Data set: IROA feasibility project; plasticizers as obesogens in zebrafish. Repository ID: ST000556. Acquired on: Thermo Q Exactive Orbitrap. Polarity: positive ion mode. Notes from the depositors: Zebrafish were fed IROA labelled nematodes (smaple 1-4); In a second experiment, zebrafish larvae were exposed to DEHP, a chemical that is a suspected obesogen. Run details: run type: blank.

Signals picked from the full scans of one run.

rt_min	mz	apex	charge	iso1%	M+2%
10.61	369.263	1.6e4	-	-	-
10.62	139.111	4.9e4	-	-	-
10.62	90.506	6.5e4	-	-	-
10.62	213.148	4.3e4	-	-	-
10.63	311.146	1.9e4	-	-	-
10.63	99.014	5.3e4	-	-	-
10.64	469.110	2.5e4	-	-	-
10.64	129.091	1.9e4	-	-	-
10.64	81.540	1.8e4	-	-	-
10.64	209.153	8.7e4	1	18	-
10.64	249.145	5.4e4	-	-	-
10.64	135.080	1.6e4	-	-	-
10.65	83.517	6.6e4	-	-	-
10.65	153.091	4.6e4	-	-	-
10.66	239.164	1.6e4	-	-	-
10.67	73.532	5.6e4	-	-	-
10.67	251.162	1.6e4	-	-	-
10.67	601.187	6.8e4	1	28	-
10.68	155.143	4.1e4	-	-	-
10.68	178.613	2.1e4	-	-	-
10.68	104.532	4.4e4	-	-	-
10.68	676.479	1.7e4	-	-	-
10.69	115.075	2.6e4	-	-	-
10.69	191.164	2.0e4	-	-	-
10.69	81.014	1.8e4	-	-	-
10.69	90.504	5.8e4	-	-	-
10.69	123.080	5.4e4	-	-	-
10.69	90.506	5.3e4	-	-	-
10.69	236.162	4.2e4	-	-	-
10.69	214.180	3.3e4	-	-	-
10.69	158.040	2.0e4	-	-	-
10.70	215.127	3.1e4	-	-	-
10.70	227.125	1.6e4	-	-	-
10.70	181.122	2.5e4	-	-	-
10.70	213.185	1.6e4	-	-	-
10.71	167.070	5.2e4	-	-	-
10.72	183.116	2.7e4	-	-	-
10.72	83.517	6.1e4	-	-	-
10.74	210.185	2.9e4	-	-	-
10.74	327.141	2.2e4	-	-	-
